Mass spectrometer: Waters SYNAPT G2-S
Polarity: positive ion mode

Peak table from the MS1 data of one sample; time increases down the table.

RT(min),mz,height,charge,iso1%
14.21,1180.960,9.7e2,2,132
14.23,1112.318,2.8e3,-,-
14.23,145.036,2.7e3,-,-
14.23,1039.566,2.4e3,-,-
14.23,104.009,2.4e3,-,-
14.23,984.750,2.3e3,1,73
14.23,1112.258,2.1e3,-,-
14.23,1050.470,2.1e3,-,-
14.23,1039.515,2.0e3,1,73
14.23,1181.710,1.9e3,-,-
14.23,1039.555,1.9e3,-,-
14.23,1099.367,1.8e3,-,-
14.23,1180.588,1.7e3,1,78
14.23,1180.652,1.6e3,-,-
14.23,983.749,1.6e3,-,-
14.23,1169.463,1.6e3,-,-
14.23,1168.070,1.5e3,1,99
14.23,983.803,1.5e3,-,-
14.23,1111.319,1.4e3,-,-
14.23,1039.847,1.4e3,2,119
14.23,1169.067,1.3e3,3,149
14.23,891.350,1.3e3,-,-
14.23,1169.321,1.3e3,1,89
14.23,995.283,1.3e3,-,-
14.23,1168.195,1.2e3,2,150
14.23,983.121,1.2e3,-,-
14.23,983.696,1.2e3,-,-
14.23,1166.197,1.1e3,-,-
14.23,1181.909,1.1e3,-,-
14.23,1049.415,9.3e2,-,-
14.25,1100.662,2.6e3,1,50
14.25,1181.652,2.3e3,-,-
14.25,122.019,2.3e3,-,-
14.25,1039.346,2.3e3,3,117
14.25,984.806,2.0e3,-,-
14.25,1112.139,1.9e3,-,-
14.25,935.713,1.9e3,-,-
14.25,1100.253,1.8e3,-,-
14.25,1099.492,1.8e3,3,111
14.25,984.169,1.8e3,1,62
14.25,1099.898,1.7e3,1,72
14.25,1099.543,1.7e3,-,-
14.25,983.861,1.7e3,-,-
14.25,1038.015,1.7e3,2,123
14.25,1050.528,1.7e3,-,-
14.25,935.565,1.7e3,-,-
14.25,1036.898,1.6e3,1,71
14.25,891.063,1.6e3,-,-
14.25,983.908,1.6e3,-,-
14.25,1168.757,1.6e3,2,117
14.25,890.295,1.5e3,-,-
14.25,1038.401,1.5e3,3,116
14.25,1098.842,1.5e3,-,-
14.25,1100.135,1.4e3,3,152
14.25,983.960,1.4e3,-,-
14.25,984.493,1.4e3,-,-
14.25,1098.081,1.4e3,-,-
14.25,1098.957,1.3e3,-,-
14.25,1040.345,1.3e3,-,-
14.25,1099.309,1.3e3,-,-
14.25,1038.583,1.3e3,3,138
14.25,1049.583,1.3e3,-,-
14.25,106.992,1.2e3,-,-
14.25,1097.844,1.2e3,-,-
14.25,1036.955,1.1e3,-,-
14.25,1098.608,1.1e3,-,-
14.25,849.427,1.1e3,-,-
14.27,984.964,2.8e3,-,-
14.27,158.003,2.7e3,-,-
14.27,984.910,2.4e3,-,-
14.27,1100.605,2.3e3,1,64
14.27,1100.425,2.2e3,1,66
14.27,1100.312,2.1e3,-,-
14.27,984.648,2.1e3,1,84
14.27,984.278,1.9e3,-,-
14.27,1038.680,1.9e3,2,85
14.27,1038.616,1.8e3,2,82
14.27,1100.493,1.8e3,3,143
14.27,1099.718,1.7e3,-,-
14.27,1170.265,1.7e3,-,-
14.27,1040.458,1.7e3,-,-
14.27,935.666,1.7e3,-,-
14.27,983.280,1.6e3,-,-
14.27,1169.516,1.6e3,2,75
14.27,1100.021,1.5e3,-,-
14.27,984.597,1.5e3,1,91
14.27,1100.195,1.5e3,-,-
14.27,1098.901,1.5e3,-,-
14.27,1170.204,1.4e3,-,-
14.27,935.817,1.4e3,2,83
14.27,1168.135,1.4e3,-,-
14.27,449.155,1.3e3,-,-
14.27,1168.832,1.3e3,2,106
14.27,934.712,1.3e3,-,-
14.27,1168.390,1.3e3,-,-
14.27,1168.274,1.3e3,2,111
14.27,1036.631,1.3e3,-,-
14.27,1036.736,1.3e3,-,-
14.27,984.382,1.3e3,-,-
14.27,1098.774,1.2e3,-,-
14.27,1167.519,1.1e3,2,115
14.27,1099.011,1.1e3,-,-
14.27,813.837,1.0e3,-,-
14.29,1100.545,2.3e3,-,-
14.29,1039.498,2.2e3,-,-
14.29,1100.370,2.2e3,-,-
14.29,983.847,2.1e3,-,-
14.29,984.066,2.1e3,1,86
14.29,984.228,2.0e3,-,-
14.29,1169.145,2.0e3,-,-
14.29,984.698,2.0e3,3,101
14.29,1038.570,2.0e3,-,-
14.29,1099.777,1.9e3,1,91
14.29,1099.660,1.9e3,-,-
14.29,1168.945,1.8e3,2,101
14.29,1040.057,1.7e3,-,-
14.29,984.182,1.7e3,1,65
14.29,891.158,1.7e3,-,-
14.29,1099.958,1.7e3,-,-
14.29,984.332,1.6e3,-,-
14.29,984.013,1.6e3,-,-
14.29,935.012,1.6e3,2,99
14.29,1037.738,1.5e3,2,114
14.29,1101.133,1.5e3,-,-
14.29,985.435,1.5e3,-,-
14.29,935.764,1.5e3,-,-
14.29,1040.407,1.5e3,-,-
14.29,1037.849,1.5e3,2,88
14.29,984.544,1.5e3,-,-
14.29,934.965,1.5e3,2,128
14.29,891.250,1.4e3,-,-
14.29,891.014,1.4e3,-,-
14.29,935.863,1.4e3,-,-
14.29,1038.122,1.3e3,2,145
14.29,934.764,1.2e3,-,-
14.29,163.991,1.2e3,-,-
14.29,1038.947,1.2e3,3,178
14.29,935.113,1.2e3,2,139
14.29,982.230,1.2e3,-,-
14.29,1035.794,1.0e3,-,-
14.29,890.440,1.0e3,-,-
14.31,1167.403,1.5e3,-,-
14.31,891.202,1.3e3,-,-
14.31,934.664,1.2e3,-,-
14.33,241.884,2.6e3,-,-
14.33,1037.909,1.4e3,-,-
14.34,156.890,7.7e2,-,-
14.36,154.990,1.5e3,-,-
14.36,213.889,1.4e3,-,-
14.36,439.147,1.2e3,-,-
14.36,150.112,6.8e2,-,-
14.38,261.131,6.0e2,-,-
14.38,477.186,4.6e2,-,-
14.42,111.985,1.2e3,-,-
14.42,143.040,1.2e3,-,-
14.42,137.988,1.2e3,-,-
14.42,246.935,6.4e2,-,-
14.42,142.976,5.7e2,-,-
14.42,146.981,5.7e2,-,-
14.42,173.973,4.1e2,-,-
14.44,227.175,1.9e3,-,-
14.44,101.950,1.1e3,-,-
14.44,320.874,5.5e2,-,-
14.44,248.858,4.2e2,-,-
14.44,230.868,3.2e2,-,-
14.46,755.370,5.4e2,-,-
14.46,126.970,5.3e2,-,-
14.46,138.971,3.8e2,-,-
14.46,255.833,3.7e2,-,-
14.46,300.874,3.4e2,-,-
14.46,250.160,3.3e2,-,-
14.46,341.900,2.8e2,-,-
14.47,172.957,1.2e3,-,-
14.47,148.933,7.4e2,-,-
14.47,153.982,5.0e2,-,-
14.47,253.836,4.7e2,-,-
14.47,135.927,4.3e2,-,-
14.47,290.858,3.4e2,-,-
14.47,129.934,2.6e2,-,-
14.47,229.884,2.6e2,-,-
14.47,159.008,2.1e2,-,-
14.49,293.855,2.1e3,1,23
14.49,149.941,9.6e2,-,-
14.49,237.864,9.1e2,-,-
14.49,265.859,7.3e2,-,-
14.49,226.910,5.8e2,-,-
14.49,239.861,5.0e2,-,-
14.49,296.858,4.2e2,-,-
14.49,315.842,3.8e2,-,-
14.49,283.827,3.4e2,-,-
14.49,285.823,3.0e2,-,-
14.49,166.944,2.9e2,-,-
14.49,150.930,2.8e2,-,-
14.49,267.856,2.7e2,-,-
14.49,185.115,2.6e2,-,-
14.49,277.861,2.2e2,-,-
14.51,130.933,1.0e3,-,-
14.51,291.861,5.1e2,-,-
14.51,174.955,4.8e2,-,-
14.51,382.787,4.2e2,-,-
14.51,143.997,3.8e2,-,-
14.51,151.939,3.7e2,-,-
14.51,252.829,3.6e2,-,-
14.51,201.967,3.2e2,-,-
14.51,398.760,3.1e2,-,-
14.51,343.839,3.0e2,-,-
14.51,487.917,2.9e2,-,-
14.51,236.876,2.5e2,-,-
14.51,228.907,2.4e2,-,-
14.51,173.983,2.2e2,-,-
14.51,183.962,2.1e2,-,-
14.51,261.908,2.1e2,-,-
14.51,255.875,2.0e2,-,-
14.51,215.888,2.0e2,-,-
14.52,249.158,2.3e3,-,-
14.52,265.131,5.7e2,-,-
14.52,172.862,5.4e2,-,-
14.52,185.893,4.0e2,-,-
14.52,400.756,2.7e2,-,-
14.52,293.967,2.4e2,-,-
14.52,380.792,2.1e2,-,-
14.54,303.883,1.9e3,-,-
14.54,262.858,1.3e3,-,-
14.54,110.961,5.3e2,-,-
14.54,185.885,3.2e2,-,-
14.54,209.165,2.9e2,-,-
14.54,170.989,2.5e2,-,-
14.54,115.979,1.7e2,-,-
14.57,171.993,1.5e3,-,-
14.57,129.953,1.3e3,-,-
14.57,169.977,1.1e3,-,-
14.57,453.785,7.8e2,1,22
14.57,407.792,2.7e2,-,-
14.57,299.913,2.4e2,-,-
14.57,494.811,2.0e2,-,-
14.57,171.420,2.0e2,-,-
14.57,271.893,2.0e2,-,-
14.57,245.865,2.0e2,-,-
14.57,264.874,1.7e2,-,-
14.58,237.937,4.4e2,-,-
14.58,249.886,2.2e2,-,-
14.58,208.914,2.0e2,-,-
14.60,132.958,2.4e2,-,-
14.60,426.865,2.1e2,-,-
14.62,429.242,3.0e2,-,-
14.62,172.995,2.1e2,-,-
14.62,330.814,1.6e2,-,-
14.62,410.770,1.6e2,-,-
14.64,257.891,3.6e2,-,-
14.64,308.866,2.8e2,-,-
14.64,183.095,2.7e2,-,-
14.64,245.877,2.3e2,-,-
14.64,233.912,2.2e2,-,-
14.64,492.002,1.9e2,-,-
14.64,203.976,1.7e2,-,-
14.64,100.112,1.6e2,-,-
14.65,176.972,3.9e2,-,-
14.65,412.766,2.6e2,-,-
14.65,369.195,2.5e2,-,-
14.65,238.938,2.3e2,-,-
14.67,192.930,3.6e2,-,-
14.67,295.839,2.8e2,-,-
14.67,334.788,2.3e2,-,-
14.67,132.963,1.8e2,-,-
14.67,201.924,1.7e2,-,-
14.67,269.877,1.6e2,-,-
14.67,251.949,1.5e2,-,-
14.69,173.976,2.5e2,-,-
14.69,196.002,2.3e2,-,-
14.69,245.079,1.4e2,-,-
14.71,278.897,2.1e2,-,-
14.71,226.894,1.8e2,-,-
14.71,161.133,1.6e2,-,-
14.71,318.788,1.5e2,-,-
14.71,157.975,1.4e2,-,-
14.73,223.918,1.7e2,-,-
14.73,382.803,1.6e2,-,-
14.75,227.955,2.1e2,-,-
14.78,192.926,2.6e2,-,-
14.78,240.891,2.1e2,-,-
14.78,287.922,1.3e2,-,-
14.80,197.914,1.8e2,-,-
14.80,219.948,1.3e2,-,-
14.82,350.886,1.7e2,-,-
14.82,283.888,1.4e2,-,-
14.82,327.867,1.2e2,-,-
14.82,293.107,1.2e2,-,-
14.82,292.866,1.1e2,-,-
14.83,284.895,1.4e2,-,-
14.86,315.884,1.3e2,-,-
14.86,406.788,1.3e2,-,-
